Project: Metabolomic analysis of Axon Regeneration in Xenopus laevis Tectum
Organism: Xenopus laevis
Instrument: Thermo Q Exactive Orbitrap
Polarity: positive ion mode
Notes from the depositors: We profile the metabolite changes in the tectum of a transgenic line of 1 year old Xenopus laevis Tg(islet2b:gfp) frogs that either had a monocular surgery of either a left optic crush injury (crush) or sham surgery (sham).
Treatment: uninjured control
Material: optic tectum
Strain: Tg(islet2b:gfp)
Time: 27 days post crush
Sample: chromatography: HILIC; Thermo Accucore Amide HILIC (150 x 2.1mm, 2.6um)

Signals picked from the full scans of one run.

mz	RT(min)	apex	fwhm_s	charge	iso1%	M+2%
114.128	2.00	7.7e5	5	-	-	-
271.274	2.00	7.6e5	4	-	-	-
270.315	2.00	7.6e5	5	-	-	-
158.154	2.00	7.5e5	4	-	-	-
119.118	2.00	7.4e5	5	-	-	-
685.390	2.00	7.4e5	4	1	27	-
416.284	2.00	7.3e5	4	-	-	-
336.273	2.00	7.2e5	5	-	-	-
258.278	2.00	7.2e5	5	-	-	-
564.357	2.00	7.1e5	4	-	-	-
331.208	2.00	7.1e5	5	-	-	-
195.122	2.00	6.9e5	5	-	-	-
172.169	2.00	6.9e5	7	-	-	-
537.338	2.00	6.9e5	4	-	-	-
550.349	2.00	6.8e5	4	-	-	-
155.144	2.00	6.8e5	4	-	-	-
330.314	2.00	6.8e5	4	-	-	-
497.234	2.00	6.8e5	4	-	-	-
786.474	2.00	6.7e5	4	1	62	-
516.388	2.00	6.7e5	4	-	-	-
228.232	2.00	6.7e5	5	-	-	-
254.283	2.00	6.7e5	4	-	-	-
483.247	2.00	6.5e5	4	-	-	-
233.078	2.00	6.4e5	5	-	-	-
719.351	2.00	6.4e5	4	1	37	-
129.138	2.00	6.4e5	4	-	-	-
91.054	2.00	6.3e5	5	-	-	-
239.148	2.00	6.3e5	5	-	-	-
268.211	2.00	6.2e5	5	-	-	-
115.123	2.00	6.1e5	4	-	-	-
71.082	2.00	6.1e5	4	-	-	-
94.065	2.00	5.9e5	4	-	-	-
387.086	2.00	5.8e5	4	-	-	-
302.283	2.00	5.8e5	6	-	-	-
589.270	2.00	5.7e5	4	-	-	-
127.123	2.00	5.6e5	5	-	-	-
371.091	2.00	5.6e5	5	-	-	-
465.260	2.00	5.5e5	4	-	-	-
195.149	2.00	5.4e5	5	-	-	-
148.096	2.00	5.2e5	4	-	-	-
82.053	2.00	5.1e5	5	-	-	-
102.055	2.00	5.0e5	4	-	-	-
114.111	2.00	5.0e5	5	-	-	-
101.108	2.00	4.9e5	5	-	-	-
202.180	2.00	4.8e5	4	-	-	-
752.513	2.00	4.7e5	6	1	35	-
240.966	2.00	4.7e5	4	-	-	-
160.133	2.00	4.7e5	7	-	-	-
499.220	2.00	4.7e5	4	-	-	-
222.169	2.00	4.7e5	4	-	-	-
250.201	2.00	4.7e5	6	-	-	-
571.299	2.00	4.7e5	5	-	-	-
462.297	2.00	4.6e5	5	-	-	-
581.364	2.00	4.6e5	5	-	-	-
729.416	2.00	4.5e5	4	-	-	-
594.375	2.00	4.4e5	5	-	-	-
481.260	2.00	4.4e5	5	-	-	-
90.977	2.00	4.3e5	6	-	-	-
316.320	2.00	4.3e5	4	-	-	-
280.190	2.00	4.2e5	5	-	-	-
188.164	2.00	4.2e5	4	-	-	-
97.040	2.00	4.0e5	4	-	-	-
763.377	2.00	4.0e5	7	-	-	-
186.185	2.00	4.0e5	6	-	-	-
205.190	2.00	4.0e5	8	-	-	-
460.310	2.00	4.0e5	5	-	-	-
615.325	2.00	4.0e5	6	-	-	-
144.138	2.00	4.0e5	5	-	-	-
272.294	2.00	4.0e5	8	-	-	-
230.247	2.00	3.9e5	4	-	-	-
326.253	2.00	3.9e5	5	-	-	-
434.266	2.00	3.8e5	5	1	30	-
560.414	2.00	3.8e5	4	-	-	-
541.260	2.00	3.6e5	6	-	-	-
625.390	2.00	3.6e5	5	1	47	-
405.052	2.00	3.5e5	4	-	-	-
150.127	2.00	3.5e5	4	-	-	-
286.310	2.00	3.4e5	7	-	-	-
608.383	2.00	3.3e5	4	-	-	-
138.066	2.00	3.3e5	4	-	-	-
116.143	2.00	3.3e5	7	-	-	-
405.260	2.00	3.3e5	4	-	-	-
226.951	2.00	3.1e5	4	-	-	-
155.154	2.00	3.1e5	5	-	-	-
283.174	2.00	3.1e5	5	-	-	-
495.089	2.00	3.1e5	6	-	-	-
526.430	2.00	3.0e5	5	-	-	-
206.102	2.00	3.0e5	4	-	-	-
354.284	2.00	3.0e5	7	-	-	-
212.200	2.00	2.9e5	7	-	-	-
796.539	2.00	2.9e5	5	-	-	-
141.102	2.00	2.8e5	4	-	-	-
389.177	2.00	2.8e5	5	-	-	-
474.290	2.00	2.8e5	6	-	-	-
159.112	2.00	2.8e5	4	-	-	-
425.286	2.00	2.7e5	7	-	-	-
536.363	2.00	2.7e5	5	-	-	-
130.122	2.00	2.7e5	5	-	-	-
394.322	2.00	2.6e5	4	-	-	-
209.201	2.00	2.6e5	4	-	-	-
140.068	2.00	2.5e5	7	-	-	-
550.627	2.00	2.5e5	5	-	-	-
340.393	2.00	2.5e5	4	-	-	-
368.288	2.00	2.4e5	5	-	-	-
124.087	2.00	2.4e5	5	-	-	-
773.442	2.00	2.3e5	4	-	-	-
181.169	2.00	2.3e5	7	-	-	-
183.149	2.00	2.3e5	7	-	-	-
156.042	2.00	2.3e5	6	-	-	-
252.143	2.00	2.2e5	4	-	-	-
389.250	2.00	2.2e5	5	-	-	-
556.440	2.00	2.2e5	6	-	-	-
485.244	2.00	2.2e5	4	-	-	-
570.456	2.00	2.2e5	6	-	-	-
169.133	2.00	2.1e5	6	-	-	-
703.377	2.00	2.1e5	5	-	-	-
176.143	2.00	2.0e5	8	-	-	-
430.264	2.00	2.0e5	5	-	-	-
529.270	2.00	1.9e5	6	-	-	-
659.351	2.00	1.9e5	6	-	-	-
525.286	2.00	1.9e5	5	-	-	-
438.377	2.00	1.9e5	5	-	-	-
386.237	2.00	1.9e5	5	-	-	-
195.185	2.00	1.8e5	6	-	-	-
91.054	2.00	1.7e5	7	-	-	-
113.107	2.02	1.5e6	5	-	-	-
87.715	2.02	3.4e5	5	-	-	-
87.717	2.02	2.6e5	6	-	-	-
87.719	2.02	1.9e5	6	-	-	-
296.294	2.16	2.1e6	4	1	16	-
130.159	2.16	2.0e6	4	1	8	-
326.377	2.16	1.9e6	4	1	25	-
141.138	2.16	1.9e6	4	-	-	-
123.079	2.16	1.9e6	4	-	-	-
318.278	2.16	1.9e6	4	1	26	-
337.145	2.16	1.8e6	4	1	21	-
522.318	2.16	1.7e6	4	1	33	31
365.156	2.16	1.7e6	4	1	16	-
349.182	2.16	1.6e6	4	-	-	-
100.112	2.16	1.6e6	4	-	-	-
587.273	2.16	1.6e6	4	1	26	30
597.338	2.16	1.5e6	4	1	26	-
698.422	2.16	1.5e6	4	1	37	29
270.278	2.16	1.5e6	4	1	18	-
342.336	2.16	1.5e6	4	1	27	-
314.304	2.16	1.5e6	4	1	25	-
631.299	2.16	1.5e6	4	1	28	36
328.232	2.16	1.4e6	4	1	17	-
196.205	2.16	1.4e6	4	-	-	-
312.289	2.16	1.4e6	4	1	19	-
553.312	2.16	1.4e6	4	1	36	-
664.461	2.16	1.4e6	4	1	44	-
313.198	2.16	1.4e6	4	-	-	-
106.046	2.16	1.3e6	4	-	-	-
641.364	2.16	1.3e6	4	1	31	-
144.982	2.16	1.3e6	4	-	-	-
409.182	2.16	1.3e6	4	1	12	-
277.113	2.16	1.3e6	4	1	17	-
321.130	2.16	1.3e6	6	1	23	-
348.325	2.16	1.3e6	4	1	21	-
308.242	2.16	1.2e6	4	1	15	-
478.292	2.16	1.2e6	4	1	27	32
153.138	2.16	1.2e6	4	-	-	-
313.320	2.16	1.1e6	4	1	16	-
242.284	2.16	1.1e6	4	1	15	-
444.331	2.16	1.1e6	4	1	27	-
208.117	2.16	1.1e6	4	-	-	-
285.289	2.16	1.1e6	4	1	7	-
368.424	2.16	1.1e6	4	1	24	-
182.190	2.16	1.1e6	4	-	-	-
119.118	2.16	1.1e6	4	-	-	-
132.003	2.16	1.1e6	4	-	-	-
453.208	2.16	1.1e6	4	-	-	-
393.208	2.16	1.0e6	4	-	-	-
81.988	2.16	1.0e6	4	-	-	-
121.974	2.16	1.0e6	5	-	-	-
240.180	2.16	9.9e5	4	-	-	-
101.108	2.16	9.9e5	4	-	-	-
372.258	2.16	9.8e5	4	-	-	-
675.325	2.16	9.7e5	4	1	39	43
708.487	2.16	9.7e5	4	1	44	-
366.291	2.16	9.7e5	4	1	32	31
97.076	2.16	9.5e5	4	-	-	-
338.260	2.16	9.3e5	4	-	-	-
493.312	2.16	9.2e5	4	1	29	-
277.104	2.16	9.0e5	4	-	-	-
91.054	2.16	8.9e5	4	-	-	-
212.149	2.16	8.6e5	4	-	-	-
90.977	2.16	8.5e5	4	-	-	-
195.149	2.16	8.4e5	4	-	-	-
114.128	2.16	8.4e5	4	-	-	-
302.283	2.16	8.3e5	4	1	29	-
543.247	2.16	8.2e5	4	1	36	31
127.123	2.16	8.2e5	4	-	-	-
251.185	2.16	8.1e5	4	-	-	-
527.273	2.16	8.1e5	4	1	24	33
472.362	2.16	8.1e5	4	1	26	-
195.122	2.16	8.0e5	4	-	-	-
742.448	2.16	7.8e5	4	-	-	-
158.154	2.16	7.8e5	4	-	-	-
